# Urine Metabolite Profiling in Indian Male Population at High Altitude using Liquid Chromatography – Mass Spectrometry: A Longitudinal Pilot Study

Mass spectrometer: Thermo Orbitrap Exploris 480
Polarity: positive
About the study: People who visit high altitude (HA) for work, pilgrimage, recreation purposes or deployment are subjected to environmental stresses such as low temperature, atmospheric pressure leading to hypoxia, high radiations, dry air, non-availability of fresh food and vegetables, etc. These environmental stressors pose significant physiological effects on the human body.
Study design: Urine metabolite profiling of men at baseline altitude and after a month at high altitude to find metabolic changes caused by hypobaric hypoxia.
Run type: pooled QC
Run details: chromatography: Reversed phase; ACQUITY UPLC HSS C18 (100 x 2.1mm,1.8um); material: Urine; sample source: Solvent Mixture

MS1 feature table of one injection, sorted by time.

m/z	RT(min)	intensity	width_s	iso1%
482.2970	7.64	4.5e6	10	-
474.2168	7.64	3.8e6	5	-
435.2000	7.64	3.8e6	5	-
339.2536	7.64	2.9e6	8	-
303.2321	7.64	2.1e6	6	-
432.3118	7.66	1.4e7	4	32
444.2238	7.66	1.3e7	5	22
298.2018	7.66	7.0e6	5	-
325.2127	7.66	6.6e6	5	22
531.3108	7.66	6.3e6	4	-
301.2126	7.66	6.1e6	3	-
294.0549	7.66	5.2e6	6	-
382.2597	7.66	4.5e6	4	-
464.2500	7.66	4.0e6	11	26
479.2764	7.66	3.1e6	5	-
161.0964	7.66	2.3e6	4	-
423.2750	7.66	1.8e6	24	-
366.2647	7.68	1.5e7	6	26
433.1842	7.68	1.4e7	5	22
217.1591	7.68	1.1e7	6	15
121.1014	7.68	1.0e7	5	-
393.1917	7.68	6.8e6	5	-
375.1810	7.68	3.1e6	4	-
528.2813	7.68	2.5e6	6	-
458.2394	7.68	2.1e6	9	-
616.1775	7.69	3.4e6	4	-
462.2708	7.69	3.1e6	9	-
251.2010	7.69	2.5e6	7	-
318.3009	7.71	1.3e7	4	-
414.2496	7.71	8.0e6	4	-
252.1599	7.71	6.8e6	6	8
437.2156	7.71	4.8e6	4	-
551.3186	7.71	4.5e6	4	23
534.3283	7.71	3.4e6	5	-
378.2284	7.71	2.9e6	3	-
221.1904	7.71	2.5e6	7	-
474.2792	7.71	2.0e6	4	-
230.2483	7.72	8.6e6	4	-
438.2707	7.72	5.1e6	5	-
466.2657	7.72	2.5e6	5	-
374.2545	7.72	2.3e6	5	-
373.2592	7.72	2.0e6	6	-
586.3596	7.74	9.6e6	5	32
290.2694	7.74	3.5e6	4	-
629.3653	7.74	3.2e6	4	37
370.2055	7.74	3.0e6	3	-
569.3331	7.74	2.9e6	5	-
354.2647	7.74	2.7e6	10	-
316.2124	7.74	2.4e6	8	-
357.2793	7.74	2.4e6	5	-
334.1690	7.74	1.9e6	5	-
380.1171	7.76	3.2e6	7	18
398.2005	7.76	3.0e6	7	22
516.2811	7.76	2.3e6	5	-
420.1825	7.76	2.3e6	5	-
547.3058	7.77	8.2e6	10	36
386.2910	7.77	5.7e6	4	-
380.1899	7.77	5.6e6	5	-
590.3116	7.77	4.4e6	9	41
342.2282	7.77	3.3e6	5	-
118.0864	7.77	2.9e6	24	-
450.2709	7.77	2.4e6	5	-
491.2862	7.79	1.4e7	4	29
473.2756	7.79	1.0e7	4	25
410.2911	7.79	9.8e6	7	28
279.2324	7.79	5.3e6	5	24
513.2681	7.79	4.9e6	5	-
272.2590	7.79	4.1e6	4	-
455.2650	7.79	3.7e6	6	28
215.1434	7.79	2.7e6	8	-
315.2536	7.79	2.7e6	4	-
297.2429	7.79	2.5e6	5	-
520.2763	7.79	2.3e6	5	-
485.2689	7.81	5.9e6	5	27
414.3012	7.81	4.7e6	12	34
476.2324	7.81	3.4e6	4	-
164.0379	7.81	1.8e6	7	-
426.3224	7.82	1.2e7	4	30
432.3118	7.82	9.0e6	12	30
557.3264	7.82	7.9e6	4	30
469.3281	7.82	6.7e6	4	25
373.2744	7.82	3.5e6	4	-
355.2638	7.82	2.9e6	4	-
459.2059	7.82	2.3e6	4	-
382.2055	7.82	2.3e6	4	-
527.2973	7.84	4.6e6	5	-
208.0794	7.84	2.2e6	4	-
228.1962	7.84	1.7e6	6	-
464.2864	7.84	1.7e6	16	-
318.2645	7.85	1.4e7	4	-
443.2343	7.85	1.1e7	4	-
158.1542	7.85	4.6e6	4	-
569.3331	7.85	3.6e6	5	36
399.2750	7.85	2.1e6	13	24
386.2005	7.85	1.8e6	6	-
104.0708	7.85	1.7e6	84	-
368.2804	7.87	1.7e7	4	22
472.2552	7.87	3.8e6	5	-
319.1910	7.87	3.4e6	5	-
302.3059	7.87	2.4e6	4	-
479.2771	7.87	2.3e6	5	-
346.2959	7.89	1.5e7	4	20
356.2803	7.89	1.1e7	4	-
514.3021	7.89	9.1e6	5	27
303.2323	7.89	4.8e6	5	-
460.2552	7.89	3.7e6	5	-
519.2574	7.89	3.4e6	7	-
450.3224	7.89	3.1e6	5	-
350.1428	7.89	2.6e6	5	-
254.1756	7.89	2.4e6	4	-
503.2607	7.89	1.9e6	4	-
374.3637	7.90	1.2e7	7	25
332.3165	7.90	7.5e6	4	-
510.3283	7.90	6.9e6	5	28
392.2804	7.90	4.1e6	6	22
203.1798	7.92	7.9e6	8	18
344.2802	7.92	6.5e6	4	22
490.3021	7.92	6.1e6	6	22
370.2055	7.92	2.6e6	4	-
533.3075	7.92	1.8e6	5	-
221.1905	7.94	1.9e6	5	-
214.0979	7.95	6.1e6	4	-
256.1913	7.95	4.5e6	5	-
380.1170	7.95	2.4e6	8	20
286.2746	7.97	8.7e6	4	-
532.3491	7.97	2.1e6	8	31
488.3229	7.97	1.8e6	10	29
343.2962	7.98	1.1e7	4	18
432.2602	7.98	7.0e6	8	26
472.2187	7.98	1.8e6	4	-
305.1754	7.98	1.7e6	3	-
425.2479	8.00	1.4e7	4	26
493.2491	8.00	5.1e6	5	-
119.0857	8.00	4.1e6	3	-
164.0379	8.00	3.4e6	4	-
418.1458	8.00	3.3e6	4	-
449.2520	8.00	2.8e6	10	24
444.2965	8.00	1.9e6	10	22
358.2960	8.02	5.5e6	4	-
390.2859	8.02	5.3e6	4	-
510.3284	8.02	2.8e6	5	-
493.3018	8.02	2.4e6	4	-
394.2963	8.03	3.0e6	4	23
370.2960	8.07	2.6e6	5	20
318.3009	8.08	9.3e6	5	16
258.2796	8.08	8.4e6	4	-
376.2602	8.10	1.4e7	4	18
421.3183	8.10	1.1e7	4	20
477.3809	8.10	3.0e6	4	-
398.2423	8.10	2.4e6	4	-
449.3495	8.10	2.0e6	4	-
279.2072	8.11	1.1e7	5	15
209.1176	8.11	6.1e6	5	14
251.1283	8.11	5.8e6	5	-
317.2117	8.11	3.1e6	4	-
205.1954	8.11	2.3e6	4	-
103.1316	8.13	5.4e6	5	-
610.3957	8.13	1.9e6	5	33
198.1029	8.15	7.6e6	4	9
235.1697	8.15	2.2e6	5	-
286.2746	8.18	7.4e6	5	17
219.1747	8.20	1.1e7	4	15
404.1875	8.20	6.8e6	4	23
427.2634	8.20	6.5e6	4	22
495.2647	8.20	2.8e6	4	-
346.2958	8.20	2.2e6	4	-
121.1014	8.20	1.7e6	5	-
402.3587	8.23	6.3e6	6	23
374.3273	8.23	3.0e6	6	26
432.2390	8.24	1.1e7	5	23
437.1943	8.24	4.4e6	5	33
488.3018	8.24	2.9e6	5	31
304.3005	8.24	2.7e6	3	-
446.2547	8.24	1.9e6	5	-
528.2714	8.26	1.5e7	5	34
382.2055	8.26	2.7e6	5	21
261.1966	8.26	2.4e6	4	-
314.3060	8.31	2.2e6	4	-
402.3223	8.33	5.5e6	4	23
118.0864	8.36	4.4e6	38	-
374.3637	8.41	5.7e6	4	24
286.3110	8.41	3.4e6	4	19
458.3486	8.43	4.4e6	7	27
346.3322	8.43	2.1e6	5	-
242.2847	8.44	1.4e7	4	-
356.3531	8.48	4.3e6	4	29
358.3324	8.49	3.3e6	4	28
344.3166	8.51	2.3e6	4	23
263.2123	8.53	2.5e6	6	18
344.3530	8.56	2.1e6	4	-
386.3273	8.61	1.6e7	4	22
430.3536	8.62	1.8e6	4	-
118.0864	8.66	4.9e6	18	-
358.3687	8.71	7.1e6	4	26
200.2013	8.77	2.2e6	4	-
284.3317	8.80	6.0e6	4	-
372.3481	8.80	1.9e6	4	-
104.0708	8.80	1.7e6	37	-
708.4900	8.87	1.8e6	4	34
664.4638	8.88	1.9e6	4	42
414.3587	8.90	5.0e6	4	30
620.4377	8.90	2.4e6	4	35
576.4115	8.92	2.4e6	5	-
532.3855	8.93	2.0e6	5	34
118.0864	9.10	5.0e6	40	-
101.0711	9.13	2.6e6	49	-
461.3649	9.18	2.1e6	4	-
772.5860	9.19	2.9e6	67	-
758.5703	9.23	8.1e6	72	44
644.4951	9.28	3.7e6	5	33
688.5215	9.28	2.4e6	6	35
600.4691	9.29	4.9e6	5	35
556.4429	9.31	5.5e6	5	30
512.4167	9.33	5.0e6	5	27
784.5861	9.33	2.4e6	67	-
468.3905	9.34	3.5e6	6	34
424.3642	9.36	2.5e6	6	23
368.4258	9.39	1.8e6	3	-
507.2727	9.41	1.5e7	4	35
523.2466	9.41	7.2e6	4	35
558.3800	9.41	4.9e6	5	40
516.3329	9.41	4.3e6	5	34
585.3543	9.41	3.7e6	4	37
556.3641	9.41	3.0e6	5	30
337.2016	9.41	2.5e6	4	-
584.3954	9.41	2.5e6	5	40
570.3798	9.41	2.1e6	5	34
101.0711	9.46	3.4e6	15	-
498.4890	9.48	1.1e7	3	32
702.5370	9.53	2.5e6	7	38
104.0707	9.53	1.8e6	66	-
658.5109	9.54	4.3e6	6	38
185.1288	9.54	3.2e6	164	-
336.3267	9.54	2.0e6	4	33
614.4847	9.56	6.2e6	6	36
101.0711	9.56	4.0e6	12	-
570.4585	9.58	8.2e6	6	34
512.5047	9.58	7.9e6	3	35
526.4324	9.59	9.7e6	6	32
482.4062	9.59	8.7e6	6	30
438.3799	9.61	6.0e6	6	23
394.3536	9.61	3.0e6	6	25
352.3217	9.63	6.3e6	5	28
397.3797	9.63	2.1e6	5	21
465.3808	9.63	1.9e6	5	31
300.2902	9.64	1.9e6	4	-
735.5303	9.66	2.2e6	8	-
779.5565	9.66	2.0e6	4	-
792.5691	9.66	1.9e6	6	-
427.3040	9.68	2.4e6	4	-
570.5463	9.70	4.0e6	4	39
540.4995	9.76	1.1e7	4	36
154.9905	9.76	2.8e6	13	-
642.4794	9.76	1.7e6	6	37
101.0711	9.78	4.6e6	12	-
832.5834	9.78	2.4e6	54	-
598.4535	9.78	2.3e6	6	33
338.3424	9.80	1.1e7	5	23
356.3530	9.80	3.8e6	5	26
469.4123	9.80	2.6e6	5	31
378.3350	9.80	2.6e6	6	27
554.4273	9.80	2.2e6	6	36
628.5002	9.80	2.1e6	6	35
584.4741	9.81	3.2e6	6	36
108.5127	9.81	2.1e6	26	-
313.2856	9.81	1.8e6	4	-
540.4480	9.83	4.2e6	5	35
510.4010	9.83	2.1e6	6	26
540.5360	9.85	1.1e7	4	42
496.4217	9.85	4.1e6	6	30
452.3955	9.85	3.2e6	5	25
510.5253	9.85	2.6e6	4	-
408.3692	9.85	1.9e6	5	24
154.9905	9.86	3.2e6	6	-
136.0483	9.88	4.9e6	6	-
431.2988	9.88	4.3e6	4	25
387.2725	9.88	4.3e6	9	20
353.2669	9.88	3.6e6	4	-
401.2882	9.88	2.7e6	8	25
415.3038	9.88	2.6e6	5	19
475.3250	9.88	2.3e6	6	-
445.3144	9.88	2.3e6	5	23
459.3301	9.88	2.3e6	4	19
519.3511	9.88	2.0e6	5	27
554.1768	9.90	1.2e7	5	41
466.5355	9.90	6.4e6	4	41
371.1019	9.90	5.3e6	5	-
160.9647	9.90	4.5e6	84	-
537.1503	9.90	2.1e6	5	38
101.0711	9.91	5.3e6	7	-
154.9905	9.93	3.0e6	39	-
559.4254	9.95	4.9e6	9	-
499.4044	9.95	3.3e6	12	-
397.3361	9.95	2.2e6	8	-
762.5582	9.95	2.1e6	12	-
822.5792	9.95	1.7e6	8	-
598.5775	9.96	7.1e6	4	38
354.3374	9.96	2.4e6	4	-
129.0661	9.98	1.8e6	40	-
101.0711	10.03	6.9e6	7	-
568.5308	10.06	1.0e7	4	36
598.5778	10.06	2.9e6	4	-
305.2692	10.10	2.3e6	13	27
602.4483	10.11	1.6e7	11	32
484.3854	10.11	1.6e7	11	25
440.3591	10.11	1.5e7	12	24
498.4010	10.11	1.4e7	12	-
454.3748	10.11	1.4e7	12	23
528.4116	10.11	1.3e7	11	29
396.3328	10.11	1.3e7	12	-
542.4273	10.11	1.3e7	11	29
410.3485	10.11	1.2e7	13	26
321.2641	10.11	1.2e7	11	21
646.4743	10.11	1.2e7	11	31
572.4376	10.11	1.1e7	12	31
586.4534	10.11	9.6e6	12	-
338.2907	10.11	9.2e6	11	18
616.4638	10.11	8.6e6	11	30
690.5007	10.11	7.9e6	11	36
366.3221	10.11	7.7e6	13	22
630.4795	10.11	7.5e6	11	-
335.2798	10.11	6.5e6	11	17
660.4900	10.11	6.0e6	11	41
352.3064	10.11	5.8e6	16	-
734.5268	10.11	5.7e6	8	-
349.2955	10.11	5.5e6	11	18
704.5163	10.11	5.1e6	5	34
674.5057	10.11	5.1e6	11	43
365.2904	10.11	4.6e6	12	-
718.5319	10.11	4.0e6	11	-
778.5532	10.11	3.8e6	11	33
343.2461	10.11	3.8e6	8	21
748.5424	10.11	2.9e6	11	42
291.2535	10.11	2.6e6	12	-
277.2378	10.11	2.2e6	13	-
379.3062	10.11	2.2e6	12	-
464.3333	10.11	2.0e6	8	38
806.5849	10.11	1.9e6	7	-
322.2957	10.11	1.9e6	12	18
822.5793	10.11	1.9e6	11	59
171.1495	10.13	1.9e6	95	-
101.0711	10.15	7.0e6	11	-
143.0817	10.15	2.8e6	26	-
568.5672	10.18	4.7e6	4	38
494.5669	10.21	1.4e7	5	36
497.4071	10.21	1.3e7	5	23
429.4060	10.21	1.0e7	5	25
422.3040	10.21	2.0e6	5	-
341.3169	10.25	2.4e6	4	-
633.1509	10.25	1.9e6	4	47
136.0484	10.32	9.9e6	5	5
381.2983	10.32	5.9e6	4	23
191.9625	10.32	3.4e6	51	-
739.6067	10.32	2.8e6	4	40
626.6088	10.32	2.7e6	5	40
172.9566	10.32	2.2e6	6	-
431.2989	10.33	4.5e6	5	31
401.2882	10.33	3.4e6	5	19
475.3251	10.33	3.3e6	5	24
415.3039	10.33	3.2e6	5	-
459.3302	10.33	3.0e6	5	32
445.3145	10.33	2.9e6	5	21
631.4829	10.33	2.5e6	5	-
519.3513	10.33	2.3e6	5	34
489.3408	10.33	1.8e6	5	26
596.5620	10.43	4.9e6	4	40
101.0711	10.45	6.2e6	7	-
139.9881	10.46	2.8e6	28	-
504.3610	10.46	2.5e6	5	-
331.2678	10.48	2.3e6	28	-
1277.3562	10.50	2.9e6	177	-
1279.3545	10.50	2.2e6	177	-
690.5006	10.56	7.3e6	8	35
734.5267	10.56	5.1e6	5	42
587.4569	10.56	3.1e6	5	19
144.9824	10.56	3.0e6	67	-
822.5795	10.56	2.3e6	4	-
475.3251	10.56	2.0e6	7	-
277.2378	10.56	2.0e6	11	-
459.3302	10.56	1.9e6	4	-
442.3203	10.56	1.8e6	5	-
675.5091	10.56	1.8e6	8	-
1072.3091	10.58	1.8e6	12	101
184.9858	10.60	2.8e6	23	-
596.5986	10.60	1.8e6	8	48
702.2143	10.61	1.6e7	7	56
522.5982	10.61	5.3e6	13	36
707.1697	10.63	4.5e6	4	58
723.1436	10.63	2.9e6	4	62
124.0871	10.70	7.5e6	17	-
101.0711	10.71	6.8e6	19	-
185.1288	10.73	1.9e6	42	-
124.0871	10.74	1.0e7	15	-
101.0711	10.84	6.6e6	5	-
184.9859	10.86	2.9e6	12	-
610.6141	10.89	2.2e6	9	47
201.9913	11.01	6.1e6	100	-
357.2619	11.01	3.7e6	5	-
327.2512	11.01	3.5e6	6	18
383.3205	11.01	3.4e6	5	14
